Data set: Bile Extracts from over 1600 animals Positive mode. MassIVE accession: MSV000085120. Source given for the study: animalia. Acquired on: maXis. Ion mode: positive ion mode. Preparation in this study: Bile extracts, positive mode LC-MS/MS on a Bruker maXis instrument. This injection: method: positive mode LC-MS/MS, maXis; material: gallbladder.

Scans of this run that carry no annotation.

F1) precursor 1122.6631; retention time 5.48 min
506.179	66
506.326	472
507.330	219
508.322	97
528.312	198
529.325	89
542.257	76
544.270	113
546.330	279
547.314	143
564.336	577
565.293	102
565.338	186
566.344	73
578.354	132
580.297	68
580.328	83
586.311	999
587.322	298
1049.599	186
1050.597	111
1050.648	86

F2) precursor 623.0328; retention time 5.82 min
269.938	75
289.939	69
291.938	58
331.955	107
333.944	54
351.960	76
391.967	51
393.971	205
411.982	53
413.973	165
415.974	153
444.347	89
455.984	214
457.983	72
475.988	136
477.992	334
478.971	63
540.005	999
541.010	107
558.012	294
620.383	76
623.031	744

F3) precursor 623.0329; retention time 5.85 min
269.937	61
287.949	55
289.943	65
311.947	62
331.954	139
351.958	105
352.943	55
353.952	52
373.967	60
393.969	233
413.977	148
415.973	143
445.361	72
455.985	180
457.985	71
475.992	194
477.990	441
540.006	999
541.010	89
558.018	306
559.028	57
623.033	932

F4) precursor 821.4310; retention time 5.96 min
163.002	16
165.090	41
166.096	25
172.069	11
184.079	14
199.020	129
468.355	12
469.364	999
470.367	346
471.368	52
511.388	12
645.245	25
645.400	411
646.330	31
646.404	182
647.307	11
647.396	60
821.429	113

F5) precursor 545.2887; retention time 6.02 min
133.102	27
142.939	999
144.936	33
148.002	50
149.129	46
159.113	33
160.953	41
161.134	47
162.133	41
189.166	28
201.167	44
203.183	36
215.176	40
243.204	28
250.109	30
255.210	36
257.229	36
506.333	38
507.330	78
543.252	31
543.374	29
545.281	331

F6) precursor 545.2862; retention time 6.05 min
135.119	24
142.939	812
143.939	18
144.935	51
145.105	20
160.953	50
163.155	22
173.133	18
175.154	16
184.076	18
189.166	25
201.165	39
215.174	23
243.207	24
250.111	18
381.281	20
381.314	20
382.320	25
506.334	28
507.307	21
543.371	21
545.287	999

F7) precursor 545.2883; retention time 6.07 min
126.024	25
135.118	14
142.939	865
144.936	34
148.010	31
149.126	14
160.943	25
161.134	33
175.148	32
201.164	32
202.165	16
203.181	26
213.156	14
215.177	59
244.220	21
257.223	16
264.120	15
381.313	22
382.313	16
506.327	34
507.315	14
545.286	999

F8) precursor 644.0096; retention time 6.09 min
95.088	52
163.000	58
181.008	73
199.013	212
217.030	134
223.082	77
264.244	61
282.199	57
375.235	61
451.354	53
467.370	61
469.359	999
470.367	163
471.359	85
471.394	144
545.281	127
581.296	51
586.211	58
586.273	70
586.320	114
602.017	58
644.011	164

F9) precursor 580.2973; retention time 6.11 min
119.090	53
135.120	62
141.020	60
208.943	63
215.172	63
217.180	65
221.205	59
365.327	53
368.335	54
521.262	121
539.278	332
540.271	207
541.284	67
544.277	86
557.281	999
558.291	225
559.284	78
562.288	63
575.251	118
575.292	264
576.310	81
580.290	264

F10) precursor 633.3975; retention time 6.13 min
147.114	45
184.077	83
198.993	27
243.128	27
296.170	27
457.355	66
475.313	32
475.388	31
545.290	43
557.287	56
558.299	43
559.298	34
561.272	38
573.310	53
631.363	29
633.398	999

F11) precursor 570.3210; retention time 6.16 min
149.062	32
215.151	31
253.210	32
255.209	32
291.064	31
403.212	35
503.073	34
549.295	33
570.319	999

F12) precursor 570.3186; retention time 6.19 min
131.030	15
281.005	17
309.135	15
520.258	15
568.307	15
570.318	999

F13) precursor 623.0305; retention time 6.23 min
287.945	61
289.943	147
291.940	63
329.960	64
331.956	142
333.946	82
351.960	90
353.948	64
393.972	274
395.965	61
413.381	114
413.975	162
415.969	135
455.984	217
457.981	76
475.994	218
477.985	400
478.994	59
540.006	999
541.004	117
558.012	348
623.033	868

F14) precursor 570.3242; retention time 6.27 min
122.107	38
140.064	49
142.940	61
147.077	37
147.124	62
149.131	59
161.120	49
162.139	43
176.118	37
181.024	37
201.172	51
215.178	54
238.149	39
243.214	41
257.216	37
407.050	44
428.232	39
489.328	47
550.426	38
568.307	134
568.343	68
570.321	999

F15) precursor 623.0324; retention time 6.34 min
267.937	44
287.943	52
289.939	71
290.923	50
291.938	49
329.959	61
331.949	131
349.970	43
351.958	75
393.970	246
413.979	141
414.959	46
415.975	137
455.985	165
457.993	56
475.988	180
477.983	315
478.993	49
540.005	999
541.005	90
558.019	305
623.032	746

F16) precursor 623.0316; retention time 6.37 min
204.977	67
247.933	53
269.939	57
289.945	74
331.952	125
333.947	52
351.959	101
353.950	52
393.968	217
395.964	59
413.977	154
414.974	48
415.968	163
455.989	223
457.983	93
475.993	225
477.990	403
478.992	73
540.006	999
541.000	89
558.018	356
623.032	885

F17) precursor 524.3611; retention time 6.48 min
97.105	87
104.111	246
109.105	56
121.094	49
126.020	126
161.141	50
173.022	49
184.075	999
187.126	46
189.163	44
222.066	43
243.192	50
267.259	52
304.130	58
341.297	260
342.161	50
342.307	68
354.277	46
381.312	72
506.308	49
506.344	53
507.340	51

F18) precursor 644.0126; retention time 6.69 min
165.094	47
166.094	52
184.069	40
186.066	30
199.023	87
200.023	30
228.152	31
272.963	35
286.992	35
309.188	39
447.371	31
459.302	30
465.365	71
466.373	49
469.363	999
470.364	259
471.382	59
582.284	33
586.243	40
586.320	142
587.317	43
641.408	38

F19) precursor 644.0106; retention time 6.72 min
97.006	40
148.061	37
165.090	129
181.018	73
199.024	213
447.355	37
465.239	37
465.348	167
465.385	99
466.362	101
468.338	47
468.375	36
469.266	107
469.363	999
470.301	38
470.359	352
471.323	46
586.299	105
587.307	64
628.407	39
641.360	41
642.353	78

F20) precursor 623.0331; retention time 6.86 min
165.092	103
269.936	73
289.942	98
329.959	71
331.951	159
351.960	99
352.941	56
353.958	89
373.967	53
391.974	74
393.968	189
413.975	133
415.971	191
455.986	187
457.986	75
475.996	176
477.988	384
478.986	61
540.004	999
541.006	160
558.016	377
623.035	787

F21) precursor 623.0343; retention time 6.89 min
165.094	114
269.940	71
287.953	65
289.941	107
331.951	98
333.954	65
351.963	92
353.953	71
373.964	63
393.969	312
395.965	65
413.976	151
415.973	178
455.988	250
457.981	88
475.990	208
477.986	452
478.975	66
540.006	999
541.014	107
558.019	340
623.033	844

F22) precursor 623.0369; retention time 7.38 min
247.934	60
274.929	60
287.944	76
289.943	140
311.947	64
331.951	111
333.953	79
351.960	101
373.968	89
393.966	255
395.962	61
413.972	160
415.970	143
455.986	203
457.986	99
475.997	245
477.987	372
540.007	999
540.998	101
557.947	81
558.012	396
623.035	960

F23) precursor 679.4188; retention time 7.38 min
135.005	48
184.077	151
200.950	148
262.922	60
272.865	48
679.416	999

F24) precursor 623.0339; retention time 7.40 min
248.983	52
269.939	52
289.944	86
290.927	65
331.955	145
333.949	55
351.958	115
353.963	54
393.968	206
395.972	63
413.977	191
415.972	210
455.986	213
457.987	57
475.998	258
477.991	453
478.978	97
540.007	999
541.011	109
558.018	340
559.005	52
623.033	665

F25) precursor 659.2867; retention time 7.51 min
208.052	51
236.953	36
659.289	999

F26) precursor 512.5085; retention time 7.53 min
146.982	40
201.152	49
256.263	999
257.268	133
274.270	76
283.258	590
284.273	52
512.505	225

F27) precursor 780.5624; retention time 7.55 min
109.099	23
116.950	18
135.000	35
146.982	276
161.138	18
184.073	999
185.078	31
239.240	24
244.985	22
326.229	18
338.964	20
575.518	39
576.490	21
597.487	139
598.483	36
599.480	21
633.195	17
645.565	17
721.482	68
722.473	38
738.235	17
780.553	67

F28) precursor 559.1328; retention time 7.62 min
135.004	43
197.135	46
223.058	46
341.079	45
532.336	46
559.130	999

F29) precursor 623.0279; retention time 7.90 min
204.973	94
245.941	83
289.946	94
290.932	69
331.954	92
333.949	83
351.961	159
391.971	69
393.970	314
413.979	150
415.972	243
455.990	287
457.980	103
475.997	284
477.989	499
539.916	83
540.007	999
541.004	134
557.950	72
558.017	421
559.020	68
623.033	816

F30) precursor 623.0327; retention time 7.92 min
125.991	83
269.940	104
289.946	130
290.934	83
311.947	67
329.955	89
331.947	157
333.950	73
351.962	106
353.950	99
393.972	301
413.974	181
415.969	122
455.985	259
457.985	71
475.992	280
477.993	523
540.007	999
540.977	76
541.012	117
558.015	391
623.028	747

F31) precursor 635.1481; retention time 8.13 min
185.071	36
199.981	27
200.951	29
218.085	27
226.951	166
264.263	34
633.148	999
633.388	32
635.148	574

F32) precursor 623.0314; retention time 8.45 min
125.992	62
158.968	103
226.948	120
289.948	61
331.954	223
351.951	101
352.036	64
353.965	73
373.959	84
391.983	64
393.968	196
395.971	80
413.970	159
415.982	203
455.990	343
457.978	60
475.986	187
477.985	486
540.005	999
541.022	98
558.019	275
623.024	845

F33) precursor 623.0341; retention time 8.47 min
125.989	74
289.937	83
291.935	76
329.955	82
331.920	80
331.954	182
333.960	79
349.962	82
351.959	140
352.945	86
393.967	316
413.970	127
415.973	184
455.984	254
457.986	110
475.987	149
477.981	450
478.983	87
540.008	999
541.011	142
558.010	233
623.030	939

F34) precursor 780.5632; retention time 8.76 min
111.124	57
146.983	146
184.022	44
184.074	999
200.948	77
226.955	125
244.980	62
285.830	49
321.868	61
326.871	49
575.437	48
575.490	67
576.519	57
597.485	63
598.487	50
599.492	44
722.489	46
759.458	44

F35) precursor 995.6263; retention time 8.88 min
135.005	79
158.954	124
219.163	59
226.957	266
324.953	71
329.229	54
336.928	86
362.924	136
420.903	61
446.893	64
583.341	58
598.842	97
995.617	999

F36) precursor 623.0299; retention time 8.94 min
158.971	86
216.923	320
226.886	104
226.951	196
287.946	123
288.927	89
311.948	89
331.955	183
351.965	87
353.960	98
354.945	114
391.972	107
393.957	172
413.985	231
415.967	229
455.985	179
457.979	139
475.996	283
477.991	409
540.003	999
558.011	317
623.035	898

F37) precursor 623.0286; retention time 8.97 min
158.966	165
200.952	147
216.921	214
226.948	360
287.933	126
329.954	160
331.950	225
351.967	124
393.978	139
413.967	223
415.972	316
455.980	161
475.980	238
476.007	218
477.953	203
477.993	424
478.986	126
540.004	944
541.003	201
557.999	252
558.023	306
623.027	999

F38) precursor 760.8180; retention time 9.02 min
158.943	42
158.964	51
184.074	999
186.076	39
192.902	39
200.952	129
216.925	294
216.954	44
218.916	56
226.953	645
227.962	66
252.880	57
284.960	50
291.170	42
294.935	54
321.871	38
352.809	62
352.897	54
353.823	44
420.850	37
758.442	43

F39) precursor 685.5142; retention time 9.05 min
120.977	41
158.965	80
162.057	38
174.957	41
190.906	38
200.950	51
216.931	117
218.917	51
226.952	229
244.979	42
310.989	41
317.046	38
317.168	999
318.118	39
318.166	196
319.183	55
369.829	39
685.510	274

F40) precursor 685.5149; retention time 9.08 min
135.004	53
149.139	45
158.938	52
158.963	95
161.134	41
200.955	74
206.892	39
216.907	40
216.927	87
218.904	41
226.953	104
243.993	42
300.905	42
317.088	38
317.168	999
318.170	219
352.814	38
357.119	42
685.519	394

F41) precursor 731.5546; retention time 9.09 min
146.978	35
184.045	35
184.073	183
200.952	102
226.948	243
242.930	33
252.856	42
252.882	43
256.915	33
264.265	41
286.170	34
294.935	38
320.868	64
362.926	28
363.211	999
364.195	183
364.214	157
365.214	53
366.224	43
456.840	35
729.581	37
731.553	470

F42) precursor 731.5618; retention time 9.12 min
135.003	23
158.966	53
184.042	27
184.072	82
184.895	16
200.954	55
226.952	78
252.867	12
294.937	21
306.242	15
306.277	19
320.871	24
361.224	14
363.069	20
363.214	999
364.146	20
364.212	202
365.228	29
729.342	14
729.573	21
729.646	12
731.552	419

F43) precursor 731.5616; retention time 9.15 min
158.965	23
184.071	60
184.890	16
200.957	19
216.929	14
226.901	10
226.953	88
320.822	12
320.863	14
342.877	11
363.108	26
363.212	999
364.217	180
365.179	11
365.220	39
729.565	14
731.563	369

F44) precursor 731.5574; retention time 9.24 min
158.966	17
226.951	35
363.212	999
364.215	194
365.217	43
731.558	438

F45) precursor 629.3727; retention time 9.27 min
106.972	53
158.965	234
162.054	52
189.033	55
200.952	102
216.925	86
218.926	107
226.952	236
294.925	59
354.888	56
585.534	53
627.463	52
629.374	999

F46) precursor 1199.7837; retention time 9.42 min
150.026	33
158.945	37
200.958	48
226.952	226
227.909	43
294.938	42
362.929	73
394.758	36
410.860	38
421.856	41
430.904	43
435.328	35
472.929	36
490.866	35
517.774	34
598.843	33
622.894	34
796.778	35
1197.747	113
1199.781	999

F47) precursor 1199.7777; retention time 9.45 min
1197.688	14
1197.770	43
1199.777	999

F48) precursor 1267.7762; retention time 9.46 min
1199.522	50
1199.622	101
1199.774	999
1200.671	217
1200.784	763
1201.678	116
1201.791	482
1202.822	61
1203.795	67

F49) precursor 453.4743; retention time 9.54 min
132.985	56
186.221	218
187.222	100
214.255	368
216.923	58
242.281	314
243.287	84
317.212	40
453.476	999

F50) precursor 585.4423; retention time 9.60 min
135.003	319
158.962	366
176.990	197
181.990	174
184.893	402
200.949	394
216.921	223
218.916	176
226.950	999
242.851	215
243.923	285
245.084	182
333.175	254
529.334	252
529.380	428
583.371	202

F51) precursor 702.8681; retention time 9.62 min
108.085	30
158.929	27
158.965	217
162.048	31
200.947	51
216.900	33
216.929	37
218.079	24
226.951	999
227.957	65
294.910	33
294.938	75
335.196	50
335.228	73
362.925	116
430.893	38
431.913	25
591.391	39
645.399	30

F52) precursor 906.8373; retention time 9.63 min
134.988	36
158.936	64
158.963	122
200.946	38
200.958	53
216.928	54
219.055	30
226.951	999
270.977	54
294.911	61
294.940	50
324.876	38
336.911	32
362.921	316
429.010	33
430.910	175
452.852	32
498.897	78
499.897	43
530.861	37
702.209	32
702.851	38

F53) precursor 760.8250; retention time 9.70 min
158.968	204
184.072	104
200.949	183
216.878	62
216.920	377
217.925	69
218.918	218
224.981	54
226.951	999
279.230	50
294.930	97
332.987	50
352.896	188
354.908	59
362.925	111
389.203	67
389.268	127
390.258	219
391.238	96
420.883	89
757.592	89
758.603	229

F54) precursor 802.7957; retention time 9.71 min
120.987	62
134.981	59
158.959	53
169.049	43
184.074	140
226.899	44
226.949	999
227.955	55
256.911	59
270.977	98
307.222	50
324.889	44
336.931	49
362.925	149
366.832	42
418.281	44
468.781	55
540.906	53
599.548	45
799.580	51
800.742	58

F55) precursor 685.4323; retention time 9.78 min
685.432	999

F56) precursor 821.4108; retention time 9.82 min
157.089	11
158.948	13
158.968	12
216.919	13
226.934	23
226.957	12
270.977	19
420.869	10
559.528	11
685.143	11
685.230	23
685.433	999
686.333	45
686.438	486
687.241	12
687.437	101
688.307	12
688.437	27
703.439	18
726.431	19
726.485	17

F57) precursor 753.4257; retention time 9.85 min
158.966	80
176.064	35
216.924	72
218.918	93
226.959	74
294.926	42
389.259	47
495.238	30
615.478	99
616.365	29
616.490	67
663.461	52
685.285	64
685.337	142
685.441	999
686.338	49
686.441	508
687.387	50
687.445	111
688.420	28
703.462	43
726.428	31

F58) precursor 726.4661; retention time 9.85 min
685.436	999
686.440	435
687.441	101
688.448	11
726.467	16

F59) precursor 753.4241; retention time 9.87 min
158.963	145
200.952	99
216.922	104
226.953	260
270.952	48
344.873	62
389.269	43
410.857	43
463.249	42
495.196	48
495.266	60
551.333	55
615.507	147
616.412	42
685.206	54
685.293	56
685.436	999
686.297	43
686.448	391
687.373	62
687.425	83
726.464	70

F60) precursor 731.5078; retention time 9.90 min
129.989	38
158.964	157
175.032	36
200.951	117
216.928	69
226.951	170
256.919	32
320.818	34
321.242	31
336.902	29
362.245	33
362.922	50
363.207	297
364.214	85
685.416	31
686.315	76
686.444	561
687.440	999
688.458	262
727.474	55
729.528	43
729.670	52
